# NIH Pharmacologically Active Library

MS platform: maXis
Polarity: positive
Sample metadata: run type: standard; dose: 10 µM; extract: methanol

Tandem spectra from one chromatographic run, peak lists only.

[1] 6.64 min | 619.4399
147.117 = 20 / 155.025 = 17 / 168.883 = 13 / 168.942 = 18 / 170.927 = 19 / 204.985 = 20 / 215.945 = 16 / 219.171 = 15 / 222.039 = 18 / 239.011 = 15 / 271.113 = 16 / 351.133 = 19 / 361.154 = 15 / 362.350 = 14 / 385.748 = 15 / 403.133 = 17 / 403.828 = 17 / 409.141 = 31 / 412.397 = 17 / 417.729 = 18 / 419.203 = 19 / 421.268 = 15 / 473.711 = 18 / 498.606 = 20 / 539.408 = 14 / 546.797 = 15 / 577.295 = 15 / 619.445 = 100

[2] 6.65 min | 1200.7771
135.002 = 9 / 175.844 = 15 / 219.178 = 11 / 269.938 = 10 / 304.828 = 11 / 313.190 = 11 / 355.154 = 9 / 535.149 = 10 / 537.394 = 29 / 538.398 = 15 / 539.398 = 10 / 539.764 = 9 / 553.384 = 10 / 600.820 = 10 / 610.878 = 12 / 620.325 = 9 / 675.718 = 11 / 680.029 = 9 / 685.425 = 29 / 700.870 = 10 / 704.136 = 13 / 713.250 = 11 / 745.033 = 10 / 883.121 = 9 / 886.936 = 11 / 921.564 = 14 / 922.535 = 11 / 1200.770 = 100

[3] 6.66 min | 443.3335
119.082 = 8 / 121.012 = 4 / 131.086 = 5 / 144.967 = 7 / 148.075 = 5 / 173.944 = 7 / 178.892 = 4 / 194.067 = 5 / 203.910 = 7 / 215.799 = 5 / 216.990 = 6 / 221.053 = 5 / 228.125 = 5 / 234.994 = 6 / 249.044 = 6 / 258.992 = 6 / 260.889 = 5 / 261.136 = 6 / 276.158 = 6 / 283.808 = 7 / 322.998 = 5 / 353.128 = 5 / 383.688 = 5 / 402.382 = 6 / 426.398 = 6 / 429.796 = 7 / 441.733 = 4 / 443.332 = 100

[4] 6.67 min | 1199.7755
107.971 = 13 / 193.997 = 12 / 205.125 = 11 / 211.034 = 10 / 219.172 = 18 / 265.957 = 17 / 343.090 = 13 / 395.109 = 12 / 486.977 = 10 / 537.402 = 17 / 538.411 = 20 / 604.662 = 10 / 622.584 = 14 / 643.799 = 10 / 685.412 = 11 / 685.476 = 13 / 686.433 = 11 / 775.048 = 11 / 845.634 = 13 / 921.569 = 14 / 923.647 = 17 / 965.504 = 14 / 1107.360 = 13 / 1156.604 = 17 / 1181.731 = 14 / 1182.374 = 14 / 1189.722 = 14 / 1199.773 = 100

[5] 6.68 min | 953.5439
107.049 = 23 / 107.968 = 27 / 163.111 = 82 / 165.112 = 23 / 173.105 = 35 / 206.118 = 24 / 267.866 = 23 / 336.800 = 23 / 383.820 = 24 / 400.823 = 22 / 415.172 = 38 / 437.397 = 31 / 453.231 = 24 / 471.255 = 28 / 490.484 = 37 / 546.258 = 31 / 558.622 = 25 / 563.230 = 50 / 563.241 = 59 / 564.233 = 58 / 565.221 = 25 / 565.256 = 25 / 619.288 = 56 / 620.303 = 30 / 675.333 = 100 / 676.307 = 23 / 676.372 = 32 / 731.406 = 42

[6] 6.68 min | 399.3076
93.066 = 9 / 103.955 = 5 / 134.091 = 12 / 139.073 = 6 / 150.134 = 8 / 162.131 = 8 / 173.110 = 8 / 175.014 = 8 / 198.120 = 8 / 208.874 = 5 / 237.025 = 8 / 238.077 = 5 / 242.099 = 7 / 250.813 = 6 / 251.829 = 9 / 254.020 = 7 / 283.255 = 9 / 319.734 = 9 / 327.144 = 8 / 333.169 = 8 / 337.773 = 6 / 353.128 = 11 / 369.701 = 8 / 396.262 = 6 / 396.401 = 7 / 397.277 = 8 / 397.348 = 7 / 399.307 = 100

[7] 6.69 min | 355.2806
123.886 = 21 / 190.092 = 32 / 200.852 = 15 / 224.968 = 12 / 227.111 = 8 / 254.147 = 19 / 256.233 = 24 / 274.055 = 27 / 278.230 = 29 / 282.158 = 28 / 291.063 = 23 / 292.079 = 5 / 331.387 = 26 / 335.859 = 15 / 355.279 = 100

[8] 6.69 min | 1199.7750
219.173 = 17 / 275.075 = 14 / 334.930 = 17 / 350.217 = 16 / 379.140 = 13 / 422.320 = 19 / 438.081 = 14 / 448.697 = 13 / 455.166 = 14 / 510.774 = 13 / 537.396 = 28 / 541.728 = 13 / 555.396 = 16 / 557.189 = 14 / 587.071 = 14 / 619.327 = 16 / 685.422 = 18 / 686.410 = 14 / 730.301 = 14 / 786.372 = 14 / 794.958 = 15 / 901.623 = 15 / 909.476 = 17 / 921.595 = 35 / 922.592 = 15 / 923.630 = 14 / 1181.822 = 16 / 1199.765 = 100

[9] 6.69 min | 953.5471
107.051 = 40 / 113.053 = 23 / 149.063 = 25 / 150.068 = 22 / 163.110 = 100 / 164.116 = 32 / 205.121 = 55 / 301.132 = 21 / 347.963 = 29 / 350.172 = 26 / 416.791 = 21 / 471.219 = 22 / 514.240 = 25 / 526.713 = 20 / 537.390 = 24 / 538.379 = 20 / 563.230 = 83 / 564.232 = 42 / 565.251 = 25 / 566.882 = 21 / 619.289 = 28 / 620.307 = 32 / 675.358 = 49 / 676.349 = 25 / 677.372 = 24 / 707.957 = 20 / 731.424 = 62 / 732.419 = 34

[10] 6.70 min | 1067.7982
107.965 = 20 / 121.065 = 19 / 121.148 = 28 / 180.039 = 27 / 263.196 = 41 / 264.201 = 23 / 265.951 = 19 / 278.947 = 18 / 313.176 = 46 / 314.185 = 59 / 351.190 = 20 / 416.178 = 19 / 470.767 = 19 / 537.389 = 38 / 538.397 = 47 / 551.408 = 22 / 552.609 = 26 / 553.384 = 100 / 554.173 = 20 / 554.391 = 69 / 555.265 = 18 / 557.387 = 18 / 593.832 = 19 / 743.819 = 18 / 755.372 = 18 / 765.355 = 22 / 832.979 = 18 / 944.666 = 22

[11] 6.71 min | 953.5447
59.076 = 23 / 107.048 = 28 / 109.055 = 25 / 112.094 = 22 / 149.057 = 58 / 163.110 = 93 / 164.116 = 39 / 205.119 = 24 / 255.100 = 25 / 273.773 = 22 / 361.027 = 27 / 380.844 = 27 / 407.880 = 23 / 415.175 = 43 / 415.205 = 25 / 418.191 = 25 / 431.685 = 27 / 537.394 = 56 / 551.239 = 23 / 551.735 = 22 / 563.225 = 100 / 564.220 = 56 / 619.286 = 87 / 620.298 = 33 / 621.310 = 38 / 675.362 = 56 / 676.358 = 22 / 732.385 = 22

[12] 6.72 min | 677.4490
129.983 = 39 / 161.054 = 22 / 163.068 = 23 / 163.119 = 20 / 231.957 = 20 / 246.864 = 22 / 262.954 = 19 / 267.092 = 21 / 299.140 = 23 / 301.057 = 24 / 311.338 = 21 / 313.142 = 20 / 329.156 = 26 / 334.839 = 18 / 371.222 = 18 / 414.779 = 29 / 431.859 = 18 / 450.985 = 23 / 483.100 = 25 / 489.349 = 32 / 523.457 = 26 / 537.388 = 26 / 613.265 = 22 / 617.105 = 23 / 617.175 = 17 / 639.324 = 18 / 670.469 = 25 / 677.445 = 100

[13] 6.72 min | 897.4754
107.051 = 27 / 149.057 = 24 / 163.108 = 61 / 171.069 = 23 / 181.083 = 21 / 219.180 = 35 / 251.126 = 30 / 393.814 = 27 / 415.103 = 21 / 427.111 = 22 / 434.767 = 24 / 435.868 = 30 / 469.650 = 28 / 471.238 = 24 / 481.185 = 30 / 537.392 = 70 / 539.421 = 29 / 563.223 = 100 / 564.214 = 34 / 616.359 = 28 / 619.149 = 26 / 619.281 = 45 / 621.286 = 25 / 634.763 = 23 / 676.368 = 30 / 677.373 = 26 / 731.405 = 32 / 781.820 = 24

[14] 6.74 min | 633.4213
180.935 = 14 / 194.919 = 8 / 204.960 = 11 / 213.075 = 12 / 216.983 = 13 / 224.112 = 13 / 236.832 = 8 / 270.096 = 14 / 297.225 = 8 / 309.125 = 8 / 312.082 = 20 / 320.119 = 10 / 322.920 = 10 / 333.122 = 17 / 333.263 = 11 / 336.169 = 11 / 337.155 = 12 / 369.230 = 12 / 403.138 = 17 / 444.688 = 10 / 458.753 = 9 / 460.806 = 13 / 535.064 = 12 / 587.437 = 11 / 597.388 = 14 / 613.426 = 15 / 617.490 = 10 / 633.413 = 100

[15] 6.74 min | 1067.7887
197.991 = 12 / 233.082 = 13 / 313.176 = 77 / 314.182 = 18 / 315.170 = 21 / 346.421 = 14 / 352.893 = 15 / 404.314 = 16 / 417.364 = 16 / 419.347 = 19 / 482.797 = 15 / 537.377 = 39 / 540.404 = 12 / 551.080 = 15 / 551.365 = 17 / 551.402 = 12 / 553.315 = 16 / 553.385 = 100 / 554.247 = 17 / 554.384 = 35 / 555.388 = 15 / 556.372 = 14 / 562.813 = 14 / 579.313 = 15 / 653.844 = 14 / 710.358 = 15 / 717.175 = 13 / 726.748 = 15

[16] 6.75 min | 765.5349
184.879 = 6 / 215.029 = 6 / 247.123 = 8 / 250.170 = 11 / 251.201 = 8 / 253.120 = 6 / 253.259 = 6 / 313.029 = 6 / 359.870 = 6 / 402.770 = 8 / 433.063 = 8 / 442.156 = 7 / 454.797 = 5 / 537.391 = 20 / 538.388 = 12 / 538.425 = 12 / 539.400 = 11 / 540.404 = 6 / 553.348 = 5 / 620.783 = 7 / 625.110 = 5 / 629.637 = 7 / 641.424 = 5 / 692.457 = 6 / 719.453 = 6 / 743.444 = 7 / 763.462 = 6 / 765.529 = 100

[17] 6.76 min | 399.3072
110.107 = 23 / 135.106 = 28 / 150.065 = 29 / 159.031 = 20 / 210.104 = 31 / 210.144 = 21 / 215.902 = 18 / 217.108 = 5 / 230.839 = 24 / 278.814 = 19 / 279.279 = 19 / 287.147 = 17 / 295.059 = 24 / 309.272 = 20 / 312.205 = 16 / 329.177 = 28 / 388.753 = 17 / 396.059 = 26 / 397.415 = 21 / 399.307 = 100

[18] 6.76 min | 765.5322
129.958 = 12 / 179.100 = 10 / 184.878 = 10 / 250.170 = 10 / 271.147 = 10 / 302.207 = 8 / 323.986 = 16 / 326.093 = 9 / 342.781 = 10 / 346.791 = 11 / 385.175 = 14 / 450.743 = 13 / 467.417 = 11 / 512.678 = 9 / 525.826 = 11 / 529.296 = 15 / 537.393 = 47 / 538.390 = 9 / 539.384 = 13 / 552.210 = 9 / 565.427 = 10 / 592.411 = 11 / 605.421 = 10 / 614.831 = 10 / 651.945 = 14 / 747.356 = 16 / 754.955 = 9 / 765.529 = 100

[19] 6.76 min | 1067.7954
97.871 = 25 / 138.939 = 23 / 159.004 = 16 / 312.170 = 16 / 313.176 = 100 / 314.183 = 18 / 315.191 = 23 / 399.163 = 15 / 403.413 = 17 / 429.796 = 20 / 471.224 = 17 / 480.494 = 19 / 537.387 = 31 / 538.392 = 15 / 538.428 = 41 / 538.760 = 19 / 551.395 = 25 / 552.407 = 17 / 553.174 = 24 / 553.386 = 89 / 554.389 = 58 / 555.383 = 33 / 675.346 = 16 / 706.606 = 16 / 794.681 = 15 / 837.700 = 25 / 884.272 = 19 / 1000.688 = 16

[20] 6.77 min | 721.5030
124.114 = 8 / 129.988 = 7 / 253.002 = 6 / 278.857 = 8 / 315.961 = 7 / 326.193 = 7 / 349.182 = 8 / 406.148 = 4 / 408.269 = 7 / 420.203 = 5 / 422.045 = 6 / 467.331 = 5 / 485.082 = 5 / 488.758 = 6 / 512.700 = 7 / 513.710 = 5 / 513.922 = 5 / 527.297 = 4 / 537.381 = 5 / 537.414 = 7 / 538.378 = 5 / 588.358 = 5 / 633.443 = 6 / 640.979 = 6 / 642.799 = 5 / 685.455 = 5 / 719.468 = 6 / 721.502 = 100

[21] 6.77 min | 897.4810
147.077 = 33 / 164.116 = 22 / 165.023 = 22 / 205.122 = 33 / 219.107 = 24 / 219.171 = 25 / 227.200 = 22 / 254.915 = 21 / 302.103 = 29 / 311.175 = 26 / 335.148 = 27 / 385.172 = 28 / 459.076 = 27 / 537.392 = 100 / 537.778 = 22 / 538.395 = 73 / 539.386 = 25 / 563.226 = 57 / 564.226 = 35 / 564.242 = 23 / 565.222 = 22 / 619.288 = 45 / 619.385 = 21 / 620.290 = 35 / 675.344 = 23 / 677.023 = 26 / 721.647 = 21 / 768.330 = 30

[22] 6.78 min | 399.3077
134.093 = 9 / 150.089 = 9 / 150.856 = 8 / 155.045 = 9 / 158.961 = 10 / 159.828 = 14 / 168.924 = 12 / 201.001 = 9 / 203.183 = 15 / 208.052 = 9 / 219.042 = 11 / 237.202 = 14 / 242.879 = 12 / 246.119 = 10 / 248.153 = 10 / 253.148 = 10 / 260.031 = 10 / 260.811 = 16 / 263.150 = 8 / 264.049 = 10 / 267.150 = 8 / 268.026 = 8 / 294.864 = 9 / 312.008 = 9 / 340.871 = 11 / 370.155 = 10 / 397.300 = 14 / 399.310 = 100

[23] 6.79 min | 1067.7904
133.989 = 15 / 259.168 = 18 / 263.191 = 16 / 273.209 = 23 / 305.238 = 20 / 310.074 = 19 / 313.178 = 95 / 314.193 = 18 / 323.105 = 14 / 362.934 = 20 / 366.992 = 14 / 369.210 = 14 / 371.789 = 14 / 399.198 = 14 / 462.160 = 17 / 472.132 = 23 / 487.755 = 20 / 537.402 = 37 / 538.399 = 30 / 551.399 = 27 / 552.430 = 14 / 553.385 = 100 / 554.388 = 32 / 555.267 = 19 / 555.370 = 39 / 555.398 = 16 / 581.129 = 16 / 658.063 = 18

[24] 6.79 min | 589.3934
145.058 = 85 / 160.952 = 81 / 191.029 = 100 / 220.004 = 68 / 249.189 = 74 / 285.160 = 70 / 299.111 = 98 / 312.264 = 70 / 327.337 = 49 / 329.736 = 77 / 350.112 = 83 / 364.848 = 68 / 372.149 = 62 / 377.169 = 55 / 378.148 = 77 / 382.978 = 72 / 386.731 = 64 / 399.847 = 70 / 409.855 = 62 / 469.269 = 87 / 498.451 = 96 / 503.315 = 72 / 504.776 = 70 / 507.288 = 85 / 543.391 = 47 / 545.374 = 62 / 587.498 = 66 / 587.531 = 64

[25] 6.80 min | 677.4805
121.909 = 4 / 147.079 = 4 / 150.065 = 4 / 163.078 = 4 / 171.045 = 4 / 184.081 = 4 / 201.942 = 3 / 202.998 = 3 / 203.044 = 3 / 235.052 = 3 / 247.026 = 3 / 309.934 = 3 / 338.779 = 3 / 363.268 = 3 / 367.190 = 5 / 393.204 = 3 / 403.181 = 4 / 415.938 = 4 / 481.276 = 4 / 509.672 = 4 / 519.959 = 3 / 538.379 = 5 / 560.322 = 4 / 625.304 = 3 / 626.275 = 5 / 659.934 = 4 / 666.227 = 4 / 677.478 = 100

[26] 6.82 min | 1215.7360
121.889 = 17 / 132.984 = 20 / 265.049 = 22 / 288.917 = 17 / 316.935 = 20 / 333.274 = 25 / 409.150 = 25 / 425.762 = 19 / 433.895 = 22 / 469.222 = 16 / 537.387 = 30 / 538.406 = 19 / 563.696 = 26 / 590.765 = 17 / 604.927 = 22 / 615.557 = 19 / 617.761 = 17 / 640.078 = 33 / 641.680 = 17 / 668.711 = 29 / 700.231 = 21 / 701.436 = 19 / 702.434 = 24 / 703.516 = 20 / 759.704 = 19 / 813.748 = 20 / 878.104 = 22 / 1215.748 = 100

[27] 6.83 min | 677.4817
107.964 = 6 / 158.086 = 7 / 164.111 = 18 / 215.089 = 7 / 297.828 = 7 / 312.300 = 8 / 345.750 = 7 / 371.996 = 8 / 382.698 = 10 / 395.263 = 7 / 403.177 = 6 / 423.178 = 8 / 425.778 = 8 / 433.277 = 7 / 463.804 = 7 / 476.836 = 7 / 495.243 = 6 / 501.767 = 7 / 528.664 = 7 / 534.368 = 9 / 537.396 = 13 / 540.398 = 6 / 590.412 = 10 / 645.917 = 6 / 651.895 = 7 / 656.379 = 12 / 671.576 = 6 / 677.479 = 100

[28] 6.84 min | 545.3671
107.015 = 94 / 111.116 = 100 / 134.940 = 53 / 143.087 = 96 / 149.069 = 92 / 162.938 = 86 / 172.992 = 86 / 180.951 = 67 / 184.162 = 55 / 191.161 = 59 / 237.954 = 55 / 259.027 = 63 / 270.236 = 86 / 335.162 = 74 / 335.264 = 78 / 335.767 = 53 / 343.817 = 78 / 402.159 = 98 / 404.193 = 69 / 423.731 = 92 / 437.131 = 55 / 472.197 = 51 / 496.498 = 73 / 499.385 = 69 / 506.213 = 65 / 521.290 = 51 / 527.109 = 100 / 543.364 = 53

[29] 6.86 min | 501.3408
153.000 = 4 / 154.058 = 18 / 158.001 = 4 / 184.897 = 13 / 236.875 = 14 / 255.204 = 6 / 283.131 = 13 / 286.251 = 15 / 287.967 = 22 / 306.189 = 7 / 311.228 = 13 / 330.840 = 11 / 343.902 = 19 / 370.822 = 10 / 384.148 = 12 / 387.040 = 7 / 409.198 = 5 / 410.020 = 4 / 413.898 = 12 / 416.218 = 11 / 466.449 = 8 / 467.284 = 16 / 481.258 = 15 / 499.269 = 11 / 501.333 = 100

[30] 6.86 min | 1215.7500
223.091 = 20 / 266.321 = 29 / 320.849 = 23 / 426.838 = 23 / 432.176 = 25 / 455.866 = 25 / 477.819 = 25 / 530.693 = 22 / 537.389 = 36 / 538.378 = 41 / 538.409 = 20 / 545.193 = 20 / 553.361 = 26 / 578.330 = 22 / 580.357 = 23 / 608.653 = 20 / 622.594 = 18 / 629.586 = 28 / 645.361 = 27 / 698.250 = 25 / 700.230 = 25 / 701.427 = 19 / 703.520 = 26 / 847.708 = 22 / 852.769 = 22 / 1030.411 = 21 / 1159.910 = 24 / 1215.751 = 100

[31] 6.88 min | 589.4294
129.988 = 3 / 175.135 = 4 / 180.991 = 3 / 212.819 = 3 / 220.205 = 3 / 248.812 = 2 / 327.223 = 3 / 352.183 = 3 / 352.257 = 2 / 355.136 = 3 / 360.271 = 4 / 378.853 = 3 / 384.230 = 3 / 385.159 = 3 / 393.213 = 2 / 403.390 = 3 / 415.833 = 3 / 419.832 = 2 / 444.419 = 3 / 472.714 = 3 / 529.933 = 2 / 530.309 = 3 / 535.999 = 3 / 547.725 = 2 / 580.257 = 3 / 587.512 = 3 / 587.567 = 2 / 589.427 = 100

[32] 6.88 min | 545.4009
160.915 = 5 / 180.951 = 5 / 184.884 = 5 / 191.109 = 5 / 237.991 = 4 / 250.980 = 5 / 290.120 = 3 / 314.806 = 4 / 319.183 = 5 / 331.130 = 5 / 346.850 = 4 / 347.225 = 3 / 351.190 = 4 / 366.040 = 4 / 372.872 = 3 / 380.261 = 5 / 394.769 = 5 / 402.123 = 4 / 405.158 = 3 / 408.905 = 4 / 418.438 = 5 / 435.875 = 4 / 475.252 = 5 / 499.359 = 4 / 508.191 = 4 / 509.187 = 4 / 520.205 = 4 / 545.401 = 100

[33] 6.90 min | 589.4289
134.091 = 18 / 140.077 = 25 / 160.912 = 25 / 184.881 = 20 / 216.119 = 16 / 233.055 = 16 / 242.923 = 20 / 247.167 = 18 / 252.885 = 22 / 256.095 = 20 / 270.214 = 18 / 295.026 = 22 / 302.166 = 21 / 323.339 = 12 / 335.206 = 13 / 363.167 = 15 / 439.089 = 13 / 450.841 = 15 / 481.224 = 22 / 488.336 = 12 / 503.852 = 13 / 512.422 = 12 / 514.158 = 15 / 537.844 = 17 / 539.692 = 15 / 545.380 = 22 / 546.380 = 18 / 589.424 = 100

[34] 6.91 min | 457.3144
98.979 = 20 / 124.112 = 26 / 129.990 = 18 / 132.984 = 24 / 151.150 = 10 / 188.859 = 9 / 198.958 = 18 / 240.152 = 21 / 246.101 = 14 / 253.912 = 18 / 259.214 = 15 / 283.135 = 19 / 290.211 = 14 / 304.065 = 17 / 338.220 = 15 / 380.265 = 21 / 409.227 = 17 / 429.343 = 17 / 442.424 = 13 / 454.445 = 21 / 455.255 = 10 / 455.330 = 21 / 457.318 = 100

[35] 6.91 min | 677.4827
164.929 = 11 / 180.956 = 13 / 183.121 = 7 / 209.067 = 9 / 218.984 = 10 / 247.042 = 9 / 264.923 = 8 / 330.117 = 10 / 332.123 = 8 / 339.905 = 9 / 372.192 = 10 / 395.062 = 8 / 448.709 = 8 / 489.296 = 11 / 496.259 = 7 / 537.387 = 20 / 537.426 = 9 / 538.392 = 13 / 538.422 = 8 / 585.596 = 9 / 618.351 = 9 / 619.381 = 10 / 620.402 = 8 / 626.898 = 8 / 643.411 = 9 / 666.938 = 8 / 672.953 = 9 / 677.477 = 100

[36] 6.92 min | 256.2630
95.070 = 16 / 102.086 = 33 / 103.094 = 12 / 114.124 = 24 / 125.092 = 5 / 132.082 = 24 / 142.075 = 12 / 145.020 = 19 / 156.079 = 17 / 171.101 = 18 / 173.108 = 17 / 184.111 = 31 / 187.977 = 12 / 189.867 = 14 / 194.142 = 14 / 200.201 = 20 / 204.186 = 19 / 210.107 = 20 / 214.786 = 8 / 215.096 = 17 / 222.132 = 14 / 238.262 = 15 / 240.146 = 17 / 240.868 = 17 / 256.262 = 100

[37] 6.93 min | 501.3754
145.094 = 3 / 182.884 = 2 / 184.889 = 4 / 198.114 = 3 / 202.143 = 2 / 223.781 = 3 / 260.992 = 2 / 261.150 = 2 / 292.706 = 3 / 305.158 = 4 / 308.202 = 3 / 316.854 = 2 / 354.191 = 2 / 370.819 = 2 / 384.945 = 2 / 392.290 = 2 / 399.689 = 2 / 423.388 = 3 / 438.977 = 2 / 449.148 = 2 / 455.315 = 2 / 460.127 = 3 / 468.365 = 3 / 473.159 = 3 / 480.678 = 2 / 484.583 = 2 / 495.023 = 2 / 501.374 = 100

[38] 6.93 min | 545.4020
128.975 = 6 / 143.082 = 6 / 147.006 = 9 / 180.932 = 7 / 184.892 = 5 / 214.136 = 6 / 220.982 = 8 / 222.990 = 5 / 245.016 = 6 / 251.043 = 6 / 259.034 = 7 / 267.150 = 6 / 304.082 = 6 / 306.914 = 6 / 307.074 = 6 / 331.103 = 6 / 349.104 = 8 / 349.197 = 5 / 349.800 = 5 / 356.939 = 5 / 378.335 = 6 / 386.274 = 5 / 413.235 = 5 / 414.782 = 8 / 421.163 = 5 / 439.106 = 6 / 542.321 = 5 / 545.402 = 100

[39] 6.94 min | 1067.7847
161.026 = 20 / 264.156 = 22 / 264.192 = 21 / 274.867 = 21 / 286.703 = 23 / 291.899 = 18 / 313.179 = 55 / 329.221 = 21 / 352.885 = 19 / 379.323 = 25 / 421.212 = 19 / 537.389 = 57 / 538.406 = 31 / 539.387 = 21 / 540.422 = 20 / 542.970 = 19 / 545.352 = 22 / 551.421 = 29 / 553.387 = 100 / 553.433 = 31 / 554.389 = 54 / 555.272 = 40 / 555.366 = 57 / 556.275 = 30 / 556.367 = 22 / 556.406 = 21 / 619.312 = 25 / 905.626 = 21

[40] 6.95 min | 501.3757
130.062 = 5 / 135.086 = 7 / 139.047 = 5 / 144.905 = 5 / 146.091 = 5 / 174.125 = 5 / 184.078 = 6 / 241.139 = 6 / 252.863 = 5 / 255.077 = 5 / 265.159 = 5 / 293.100 = 5 / 293.179 = 5 / 297.241 = 6 / 334.085 = 7 / 341.180 = 6 / 354.918 = 5 / 371.862 = 6 / 374.946 = 5 / 379.163 = 6 / 389.260 = 5 / 389.935 = 5 / 411.400 = 5 / 424.838 = 6 / 430.742 = 5 / 485.665 = 5 / 485.836 = 5 / 501.373 = 100

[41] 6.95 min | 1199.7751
135.000 = 16 / 182.940 = 17 / 219.175 = 18 / 242.991 = 18 / 314.149 = 14 / 315.944 = 15 / 382.838 = 16 / 388.871 = 17 / 471.231 = 15 / 483.142 = 21 / 527.754 = 15 / 535.717 = 16 / 536.348 = 13 / 537.393 = 61 / 538.397 = 43 / 539.380 = 13 / 540.394 = 16 / 565.242 = 17 / 577.354 = 14 / 619.321 = 15 / 685.435 = 24 / 689.411 = 20 / 690.299 = 15 / 789.489 = 27 / 863.737 = 21 / 901.604 = 20 / 949.050 = 15 / 1199.785 = 100

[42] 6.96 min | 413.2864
107.964 = 34 / 133.028 = 48 / 133.085 = 77 / 137.003 = 77 / 150.089 = 79 / 169.093 = 66 / 191.103 = 63 / 220.137 = 75 / 222.215 = 37 / 237.101 = 36 / 287.242 = 48 / 295.172 = 57 / 299.256 = 23 / 310.902 = 68 / 311.161 = 63 / 313.197 = 79 / 321.127 = 18 / 331.213 = 100 / 339.175 = 75 / 349.212 = 61 / 359.424 = 46 / 368.274 = 63

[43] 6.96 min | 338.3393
126.967 = 39 / 150.089 = 39 / 158.099 = 24 / 176.137 = 35 / 183.091 = 24 / 195.089 = 30 / 196.105 = 23 / 197.112 = 32 / 198.983 = 33 / 216.987 = 36 / 217.038 = 28 / 224.126 = 100 / 224.866 = 25 / 234.991 = 41 / 236.951 = 35 / 240.148 = 31 / 253.021 = 16 / 259.858 = 27 / 261.259 = 23 / 303.298 = 15 / 313.987 = 12 / 314.142 = 17 / 314.234 = 23 / 323.145 = 24 / 323.181 = 31 / 331.159 = 35 / 336.254 = 28

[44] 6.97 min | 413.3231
113.110 = 10 / 119.138 = 11 / 136.989 = 9 / 146.086 = 6 / 153.839 = 8 / 170.954 = 9 / 182.099 = 6 / 183.833 = 7 / 189.020 = 11 / 202.140 = 9 / 207.103 = 8 / 209.023 = 7 / 217.094 = 7 / 218.113 = 9 / 237.991 = 8 / 239.132 = 8 / 240.763 = 7 / 243.764 = 3 / 244.225 = 3 / 281.228 = 8 / 286.150 = 10 / 311.137 = 9 / 339.307 = 8 / 353.218 = 4 / 379.791 = 9 / 400.253 = 5 / 410.387 = 6 / 413.319 = 100

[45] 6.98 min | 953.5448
51.899 = 16 / 126.920 = 13 / 147.078 = 12 / 149.061 = 29 / 160.087 = 13 / 163.110 = 48 / 216.921 = 13 / 220.988 = 15 / 288.140 = 16 / 291.263 = 12 / 308.002 = 14 / 313.279 = 13 / 371.962 = 12 / 390.958 = 13 / 415.172 = 19 / 471.244 = 14 / 480.765 = 14 / 563.227 = 100 / 564.224 = 16 / 619.278 = 60 / 620.298 = 12 / 621.286 = 16 / 675.351 = 55 / 676.348 = 21 / 711.287 = 15 / 731.424 = 26 / 732.417 = 13 / 881.594 = 14

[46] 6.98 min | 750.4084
84.901 = 16 / 142.117 = 18 / 185.011 = 17 / 209.138 = 13 / 225.105 = 16 / 234.952 = 13 / 235.144 = 13 / 238.108 = 14 / 317.066 = 12 / 318.131 = 16 / 354.082 = 15 / 376.876 = 16 / 404.145 = 13 / 408.112 = 12 / 481.660 = 12 / 519.243 = 19 / 521.202 = 13 / 537.393 = 22 / 560.336 = 12 / 638.286 = 15 / 653.342 = 14 / 693.348 = 25 / 694.349 = 15 / 695.349 = 13 / 709.379 = 100 / 710.385 = 32 / 711.384 = 40 / 739.260 = 13

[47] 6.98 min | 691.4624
84.954 = 18 / 123.132 = 15 / 173.076 = 15 / 174.853 = 18 / 184.089 = 17 / 184.889 = 14 / 254.150 = 17 / 269.089 = 14 / 275.064 = 15 / 311.284 = 20 / 355.954 = 16 / 372.837 = 14 / 387.158 = 26 / 401.130 = 17 / 420.848 = 20 / 459.832 = 17 / 474.518 = 19 / 477.680 = 18 / 497.376 = 20 / 500.462 = 18 / 513.269 = 14 / 537.402 = 31 / 538.392 = 16 / 604.428 = 16 / 619.717 = 16 / 654.306 = 15 / 688.502 = 15 / 691.455 = 100

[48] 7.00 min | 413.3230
52.906 = 3 / 112.029 = 6 / 112.919 = 5 / 114.980 = 6 / 116.022 = 2 / 147.163 = 6 / 217.100 = 4 / 236.933 = 5 / 251.870 = 4 / 253.040 = 4 / 259.041 = 5 / 277.059 = 6 / 289.781 = 4 / 294.144 = 4 / 299.160 = 5 / 299.797 = 5 / 313.138 = 3 / 314.121 = 4 / 326.395 = 3 / 352.384 = 5 / 354.173 = 6 / 354.203 = 3 / 373.276 = 3 / 380.308 = 4 / 408.732 = 2 / 408.889 = 8 / 409.710 = 3 / 413.322 = 100

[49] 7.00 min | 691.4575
111.037 = 15 / 164.119 = 13 / 187.069 = 11 / 204.989 = 10 / 211.063 = 8 / 272.811 = 16 / 340.305 = 14 / 345.817 = 11 / 378.195 = 13 / 384.894 = 10 / 390.888 = 13 / 414.871 = 15 / 522.741 = 10 / 527.393 = 10 / 538.391 = 13 / 559.447 = 18 / 570.061 = 9 / 589.378 = 11 / 597.879 = 12 / 614.107 = 11 / 616.338 = 8 / 619.267 = 13 / 646.447 = 9 / 669.958 = 9 / 670.314 = 11 / 672.356 = 11 / 688.492 = 9 / 691.458 = 100

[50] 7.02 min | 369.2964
95.045 = 13 / 105.074 = 14 / 130.158 = 14 / 147.084 = 13 / 148.174 = 5 / 163.157 = 12 / 164.104 = 12 / 165.151 = 5 / 174.990 = 11 / 178.161 = 15 / 185.117 = 14 / 201.007 = 13 / 201.120 = 10 / 212.030 = 13 / 220.107 = 11 / 238.086 = 19 / 247.117 = 18 / 256.796 = 9 / 259.149 = 14 / 265.130 = 12 / 269.981 = 8 / 271.163 = 15 / 272.236 = 12 / 296.240 = 12 / 309.198 = 15 / 324.334 = 8 / 369.300 = 100

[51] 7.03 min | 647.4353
115.074 = 20 / 148.938 = 16 / 157.100 = 23 / 227.864 = 17 / 286.190 = 16 / 291.141 = 12 / 314.834 = 21 / 318.113 = 16 / 321.259 = 12 / 385.175 = 11 / 390.777 = 13 / 437.772 = 16 / 474.076 = 14 / 518.322 = 13 / 537.390 = 12 / 538.388 = 14 / 539.391 = 11 / 545.361 = 16 / 546.384 = 14 / 553.259 = 12 / 576.417 = 11 / 589.329 = 14 / 601.437 = 23 / 603.405 = 19 / 615.908 = 18 / 631.276 = 14 / 643.906 = 16 / 647.436 = 100
